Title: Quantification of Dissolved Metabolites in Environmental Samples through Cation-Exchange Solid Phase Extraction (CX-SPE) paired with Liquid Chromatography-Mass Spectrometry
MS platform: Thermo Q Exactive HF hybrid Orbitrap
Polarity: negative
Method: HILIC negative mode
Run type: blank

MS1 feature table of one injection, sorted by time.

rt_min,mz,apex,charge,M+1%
19.86,330.871,9.1e4,-,-
19.90,227.105,6.9e4,-,-
19.90,229.073,4.2e4,-,-
19.92,61.998,5.7e4,-,-
19.94,61.996,2.6e5,-,-
20.05,156.943,5.3e4,-,-
20.08,185.046,8.3e4,-,-
20.08,229.084,6.7e4,-,-
20.08,215.094,5.7e4,-,-
20.08,61.027,5.7e4,-,-
20.08,160.070,4.5e4,-,-
20.08,167.046,4.5e4,-,-
20.08,258.101,4.3e4,-,-
20.13,202.991,4.4e4,-,-
20.17,61.027,6.3e4,-,-
20.18,92.050,1.6e5,-,-
20.18,232.925,1.5e5,-,-
20.18,132.867,9.8e4,-,-
20.18,134.864,9.2e4,-,-
20.18,194.940,7.2e4,-,-
20.18,212.018,6.5e4,-,-
20.18,155.946,5.4e4,-,-
20.20,115.076,1.7e5,-,-
20.20,227.058,5.9e4,-,-
20.22,157.011,5.1e4,-,-
20.22,201.089,4.3e4,-,-
20.22,119.044,4.3e4,-,-
20.23,85.003,4.1e4,-,-
20.25,125.899,4.7e4,-,-
20.28,377.984,4.2e4,-,-
20.33,114.935,6.6e4,-,-
20.33,61.036,5.9e4,-,-
20.33,212.016,4.6e4,-,-
20.40,61.017,7.4e4,-,-
20.41,114.935,7.5e4,-,-
20.43,143.035,6.4e4,-,-
20.45,144.975,1.7e5,-,-
20.45,148.062,5.0e4,-,-
20.45,118.004,4.4e4,-,-
20.45,218.105,4.4e4,-,-
20.48,230.105,6.5e4,-,-
20.51,61.001,2.4e5,-,-
20.51,143.107,1.4e5,-,-
20.51,212.017,5.9e4,-,-
20.54,210.932,4.1e4,-,-
20.56,188.939,3.2e5,-,-
20.56,310.878,7.3e4,-,-
20.56,82.960,4.2e4,-,-
20.58,96.976,3.2e5,-,-
20.58,166.957,2.0e5,-,-
20.58,191.057,1.5e5,-,-
20.58,154.062,1.1e5,-,-
20.58,203.094,9.2e4,-,-
20.58,176.082,8.1e4,-,-
20.58,185.046,7.6e4,-,-
20.58,141.030,7.3e4,-,-
20.58,117.045,7.1e4,-,-
20.58,206.068,5.4e4,-,-
20.58,84.044,4.6e4,-,-
20.59,186.078,3.0e5,-,-
20.59,111.055,2.9e5,-,-
20.59,187.062,2.8e5,1,16
20.59,177.078,2.5e5,-,-
20.59,133.040,2.4e5,-,-
20.59,161.046,2.4e5,-,-
20.59,146.035,2.4e5,-,-
20.59,173.046,2.2e5,-,-
20.59,144.056,2.1e5,-,-
20.59,172.062,2.1e5,-,-
20.59,202.073,2.0e5,-,-
20.59,198.078,2.0e5,-,-
20.59,67.029,1.8e5,-,-
20.59,146.072,1.8e5,-,-
20.59,135.056,1.7e5,-,-
20.59,140.046,1.7e5,-,-
20.59,173.083,1.7e5,-,-
20.59,201.078,1.6e5,-,-
20.59,89.013,1.6e5,-,-
20.59,134.072,1.6e5,-,-
20.59,96.056,1.5e5,-,-
20.59,139.051,1.5e5,-,-
20.59,123.019,1.5e5,-,-
20.59,108.056,1.5e5,-,-
20.59,193.073,1.3e5,-,-
20.59,179.057,1.3e5,-,-
20.59,117.020,1.2e5,-,-
20.59,160.062,1.2e5,-,-
20.59,158.035,1.2e5,-,-
20.59,188.057,1.1e5,-,-
20.59,161.083,1.1e5,-,-
20.59,228.089,1.1e5,-,-
20.59,210.079,1.0e5,-,-
20.59,185.083,1.0e5,-,-
20.59,205.073,9.9e4,-,-
20.59,142.040,9.9e4,-,-
20.59,156.056,9.8e4,-,-
20.59,119.061,9.4e4,-,-
20.59,199.062,9.3e4,-,-
20.59,225.089,8.8e4,-,-
20.59,164.082,8.7e4,-,-
